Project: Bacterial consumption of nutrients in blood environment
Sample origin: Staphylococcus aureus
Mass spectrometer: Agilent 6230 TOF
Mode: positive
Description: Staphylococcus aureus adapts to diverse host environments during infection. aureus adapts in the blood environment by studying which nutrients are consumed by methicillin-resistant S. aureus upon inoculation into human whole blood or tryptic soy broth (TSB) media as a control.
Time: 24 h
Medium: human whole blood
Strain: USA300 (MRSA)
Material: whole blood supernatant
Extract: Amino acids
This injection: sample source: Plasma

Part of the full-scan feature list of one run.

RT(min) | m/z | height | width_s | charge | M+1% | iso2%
5.13 | 488.366 | 7.0e3 | 107 | - | - | -
5.13 | 318.300 | 6.5e3 | 4 | - | - | -
5.15 | 263.091 | 3.0e4 | 11 | - | - | -
5.15 | 433.247 | 1.9e4 | 10 | - | - | -
5.15 | 246.245 | 1.5e4 | 33 | - | - | -
5.15 | 393.229 | 1.4e4 | 5 | - | - | -
5.15 | 312.212 | 1.0e4 | 7 | - | - | -
5.15 | 400.315 | 9.9e3 | 27 | - | - | -
5.15 | 578.384 | 9.3e3 | 9 | - | - | -
5.15 | 450.261 | 9.3e3 | 37 | - | - | -
5.15 | 434.251 | 9.2e3 | 11 | - | - | -
5.15 | 684.265 | 9.1e3 | 5 | - | - | -
5.15 | 1073.708 | 8.8e3 | 6 | - | - | -
5.15 | 365.193 | 7.9e3 | 4 | - | - | -
5.15 | 348.187 | 6.7e3 | 9 | - | - | -
5.16 | 158.095 | 3.4e4 | 7 | - | - | -
5.16 | 417.044 | 3.0e4 | 189 | - | - | -
5.16 | 58.065 | 2.5e4 | 6 | - | - | -
5.16 | 354.229 | 2.1e4 | 190 | - | - | -
5.16 | 549.085 | 1.6e4 | 13 | - | - | -
5.16 | 369.280 | 1.5e4 | 6 | - | - | -
5.16 | 218.209 | 1.3e4 | 27 | - | - | -
5.16 | 310.206 | 1.3e4 | 189 | - | - | -
5.16 | 110.060 | 1.3e4 | 150 | - | - | -
5.16 | 376.300 | 1.2e4 | 5 | - | - | -
5.16 | 57.067 | 9.5e3 | 4 | - | - | -
5.16 | 399.193 | 9.1e3 | 14 | - | - | -
5.16 | 235.138 | 8.0e3 | 8 | - | - | -
5.16 | 414.322 | 7.8e3 | 8 | - | - | -
5.16 | 826.224 | 6.7e3 | 5 | - | - | -
5.16 | 722.504 | 6.7e3 | 4 | - | - | -
5.16 | 562.274 | 6.2e3 | 4 | - | - | -
5.18 | 650.455 | 2.0e4 | 5 | 1 | 43 | -
5.18 | 239.226 | 1.4e4 | 5 | - | - | -
5.18 | 385.290 | 1.2e4 | 5 | - | - | -
5.18 | 272.201 | 1.0e4 | 10 | - | - | -
5.18 | 189.203 | 7.0e3 | 4 | - | - | -
5.18 | 824.309 | 6.2e3 | 8 | - | - | -
5.20 | 191.129 | 3.2e4 | 4 | - | - | -
5.20 | 146.981 | 2.2e4 | 7 | - | - | -
5.20 | 316.216 | 1.8e4 | 5 | - | - | -
5.20 | 299.091 | 1.3e4 | 6 | - | - | -
5.20 | 300.209 | 8.8e3 | 6 | - | - | -
5.20 | 170.036 | 8.5e3 | 5 | - | - | -
5.20 | 131.962 | 7.0e3 | 5 | - | - | -
5.21 | 284.212 | 3.6e4 | 6 | 1 | 25 | -
5.21 | 291.049 | 3.3e4 | 5 | - | - | -
5.21 | 185.112 | 3.1e4 | 4 | - | - | -
5.21 | 430.159 | 3.0e4 | 4 | - | - | -
5.21 | 256.177 | 2.2e4 | 98 | - | - | -
5.21 | 250.228 | 2.0e4 | 6 | - | - | -
5.21 | 141.137 | 1.9e4 | 5 | - | - | -
5.21 | 240.155 | 1.7e4 | 4 | - | - | -
5.21 | 493.022 | 1.2e4 | 4 | - | - | -
5.21 | 61.056 | 1.1e4 | 6 | - | - | -
5.21 | 257.175 | 1.1e4 | 5 | - | - | -
5.21 | 266.179 | 1.0e4 | 4 | - | - | -
5.23 | 193.170 | 3.3e4 | 5 | - | - | -
5.23 | 151.086 | 3.1e4 | 4 | - | - | -
5.23 | 204.038 | 2.8e4 | 4 | - | - | -
5.23 | 213.145 | 2.2e4 | 5 | - | - | -
5.23 | 272.027 | 2.1e4 | 3 | - | - | -
5.23 | 209.157 | 1.7e4 | 4 | - | - | -
5.25 | 55.029 | 2.4e4 | 178 | - | - | -
5.25 | 137.107 | 1.0e4 | 8 | - | - | -
5.25 | 222.153 | 7.4e3 | 6 | - | - | -
5.26 | 540.319 | 1.3e4 | 6 | - | - | -
5.26 | 135.091 | 7.2e3 | 7 | - | - | -
5.28 | 135.112 | 8.1e3 | 17 | - | - | -
5.28 | 80.048 | 7.7e3 | 10 | - | - | -
5.30 | 355.285 | 1.5e4 | 214 | - | - | -
5.30 | 261.136 | 1.0e4 | 28 | - | - | -
5.30 | 540.892 | 8.5e3 | 82 | - | - | -
5.31 | 179.124 | 2.9e4 | 9 | - | - | -
5.31 | 138.038 | 2.6e4 | 5 | - | - | -
5.31 | 413.317 | 6.6e3 | 6 | - | - | -
5.31 | 353.125 | 6.5e3 | 16 | - | - | -
5.33 | 121.016 | 2.0e4 | 19 | - | - | -
5.33 | 703.869 | 7.2e3 | 77 | - | - | -
5.33 | 948.812 | 6.7e3 | 79 | - | - | -
5.35 | 567.895 | 6.3e3 | 78 | - | - | -
5.36 | 179.094 | 3.6e4 | 11 | - | - | -
5.38 | 363.934 | 6.5e3 | 80 | - | - | -
5.40 | 974.812 | 3.4e4 | 73 | - | - | -
5.40 | 181.107 | 1.7e4 | 215 | - | - | -
5.40 | 431.921 | 7.4e3 | 78 | - | - | -
5.40 | 1043.801 | 6.4e3 | 70 | - | - | -
5.41 | 164.090 | 2.8e4 | 219 | - | - | -
5.41 | 940.819 | 9.2e3 | 68 | - | - | -
5.43 | 241.021 | 2.2e4 | 90 | - | - | -
5.43 | 108.080 | 1.7e4 | 21 | - | - | -
5.43 | 1076.792 | 8.6e3 | 66 | - | - | -
5.43 | 1008.806 | 8.3e3 | 68 | - | - | -
5.43 | 151.126 | 7.0e3 | 10 | - | - | -
5.45 | 147.074 | 1.7e4 | 104 | - | - | -
5.45 | 155.064 | 9.1e3 | 8 | - | - | -
5.46 | 1042.798 | 3.3e4 | 72 | - | - | -
5.46 | 138.048 | 2.3e4 | 57 | - | - | -
5.46 | 872.832 | 8.6e3 | 61 | - | - | -
5.46 | 975.815 | 6.7e3 | 71 | - | - | -
5.48 | 195.093 | 6.5e3 | 22 | - | - | -
5.50 | 1178.771 | 2.5e4 | 71 | - | - | -
5.50 | 258.036 | 1.9e4 | 104 | - | - | -
5.50 | 839.842 | 7.7e3 | 73 | - | - | -
5.50 | 182.117 | 6.5e3 | 110 | - | - | -
5.51 | 1110.785 | 2.9e4 | 72 | - | - | -
5.51 | 154.060 | 1.8e4 | 23 | - | - | -
5.51 | 174.035 | 1.1e4 | 134 | - | - | -
5.51 | 590.325 | 9.1e3 | 14 | - | - | -
5.51 | 771.856 | 6.7e3 | 77 | 1 | 45 | -
5.53 | 502.334 | 1.5e4 | 12 | 1 | 40 | -
5.56 | 1144.779 | 7.4e3 | 64 | - | - | -
5.58 | 335.969 | 2.5e4 | 80 | - | - | -
5.58 | 352.984 | 1.2e4 | 78 | - | - | -
5.58 | 791.532 | 6.3e3 | 17 | 1 | 49 | -
5.60 | 284.996 | 1.4e4 | 81 | - | - | -
5.65 | 682.330 | 3.6e4 | 14 | 1 | 34 | 9
5.65 | 568.339 | 2.1e4 | 15 | 1 | 37 | -
5.65 | 634.312 | 1.8e4 | 13 | 1 | 39 | -
5.65 | 818.310 | 9.7e3 | 14 | 1 | 37 | -
5.65 | 702.303 | 7.7e3 | 13 | - | - | -
5.66 | 750.314 | 1.9e4 | 16 | - | - | -
5.66 | 525.377 | 1.1e4 | 17 | - | - | -
5.66 | 886.291 | 6.3e3 | 14 | - | - | -
5.68 | 636.334 | 6.9e3 | 16 | - | - | -
5.70 | 725.557 | 1.4e4 | 40 | 1 | 53 | 17
5.70 | 697.526 | 9.3e3 | 16 | 1 | 47 | -
5.73 | 680.314 | 2.0e4 | 14 | 1 | 32 | -
5.73 | 564.327 | 6.5e3 | 14 | - | - | -
5.75 | 522.358 | 1.7e4 | 15 | 1 | 31 | -
5.75 | 748.301 | 1.1e4 | 15 | - | - | -
5.75 | 793.545 | 7.4e3 | 47 | - | - | -
5.76 | 322.191 | 7.3e3 | 8 | - | - | -
5.76 | 533.352 | 6.7e3 | 20 | - | - | -
5.81 | 746.289 | 1.0e4 | 13 | 1 | 41 | -
5.83 | 678.302 | 1.8e4 | 15 | 1 | 32 | -
5.88 | 322.188 | 6.4e3 | 62 | - | - | -
5.90 | 790.274 | 2.8e4 | 14 | 1 | 33 | 9
5.90 | 106.110 | 2.4e4 | 62 | - | - | -
5.90 | 207.209 | 2.1e4 | 19 | - | - | -
5.90 | 926.245 | 1.3e4 | 14 | 1 | 35 | -
5.90 | 502.334 | 1.3e4 | 13 | 1 | 41 | -
5.90 | 1062.219 | 7.0e3 | 15 | 1 | 41 | -
5.90 | 530.328 | 6.7e3 | 6 | 2 | 41 | -
5.91 | 267.982 | 2.8e4 | 82 | - | - | -
5.91 | 858.259 | 1.8e4 | 15 | 1 | 33 | -
5.91 | 534.302 | 1.2e4 | 14 | 1 | 32 | -
5.91 | 227.958 | 9.4e3 | 81 | - | - | -
5.91 | 994.232 | 9.2e3 | 15 | - | - | -
5.91 | 1013.652 | 7.7e3 | 10 | 1 | 59 | -
5.95 | 217.009 | 3.2e4 | 115 | - | - | -
6.03 | 682.330 | 3.4e4 | 14 | 1 | 34 | 10
6.03 | 750.314 | 2.1e4 | 16 | 1 | 31 | -
6.03 | 634.313 | 2.0e4 | 11 | 1 | 35 | -
6.03 | 818.308 | 1.1e4 | 13 | 1 | 37 | -
6.03 | 702.303 | 8.4e3 | 13 | - | - | -
6.03 | 886.291 | 6.5e3 | 14 | 1 | 45 | -
6.05 | 636.334 | 7.0e3 | 14 | 1 | 34 | -
6.06 | 568.339 | 2.3e4 | 13 | 1 | 32 | -
6.08 | 504.315 | 1.1e4 | 14 | 1 | 30 | -
6.11 | 522.357 | 1.8e4 | 14 | 1 | 33 | -
6.11 | 748.302 | 1.1e4 | 13 | - | - | -
6.11 | 744.852 | 6.8e3 | 81 | - | - | -
6.11 | 1016.798 | 6.2e3 | 80 | - | - | -
6.13 | 207.064 | 3.5e4 | 170 | - | - | -
6.13 | 116.071 | 9.1e3 | 18 | - | - | -
6.13 | 194.107 | 8.4e3 | 20 | - | - | -
6.15 | 680.314 | 2.1e4 | 13 | 1 | 40 | -
6.15 | 305.162 | 6.9e3 | 9 | - | - | -
6.16 | 532.349 | 2.1e4 | 37 | 1 | 35 | -
6.16 | 530.358 | 1.3e4 | 13 | - | - | -
6.16 | 600.331 | 6.9e3 | 38 | - | - | -
6.18 | 608.879 | 1.1e4 | 83 | - | - | -
6.20 | 490.292 | 1.6e4 | 16 | 1 | 37 | -
6.20 | 305.166 | 6.8e3 | 28 | - | - | -
6.21 | 490.222 | 7.4e3 | 101 | - | - | -
6.23 | 558.291 | 7.4e3 | 18 | - | - | -
6.23 | 619.439 | 7.0e3 | 102 | 1 | 35 | -
6.25 | 678.301 | 2.1e4 | 13 | 1 | 39 | -
6.26 | 746.288 | 1.0e4 | 13 | - | - | -
6.31 | 790.273 | 2.9e4 | 12 | 1 | 37 | 10
6.31 | 207.209 | 1.9e4 | 11 | - | - | -
6.31 | 926.245 | 1.4e4 | 13 | 1 | 34 | -
6.33 | 858.259 | 2.2e4 | 12 | 1 | 34 | -
6.33 | 994.232 | 1.0e4 | 12 | 1 | 39 | -
6.33 | 1013.652 | 1.0e4 | 9 | 1 | 56 | -
6.33 | 1062.219 | 8.9e3 | 13 | 1 | 32 | -
6.33 | 1130.207 | 6.3e3 | 13 | - | - | -
6.35 | 540.316 | 6.4e3 | 22 | - | - | -
6.36 | 504.342 | 1.6e4 | 13 | - | - | -
6.38 | 534.300 | 3.3e4 | 16 | - | - | -
6.40 | 488.877 | 6.5e3 | 90 | - | - | -
6.41 | 133.007 | 9.8e3 | 166 | - | - | -
6.41 | 880.825 | 6.2e3 | 80 | - | - | -
6.43 | 108.043 | 1.4e4 | 217 | - | - | -
6.43 | 535.304 | 9.3e3 | 17 | - | - | -
6.43 | 602.288 | 6.2e3 | 16 | - | - | -
6.45 | 516.302 | 1.9e4 | 15 | - | - | -
6.48 | 191.052 | 1.3e4 | 212 | - | - | -
6.48 | 498.723 | 8.2e3 | 16 | - | - | -
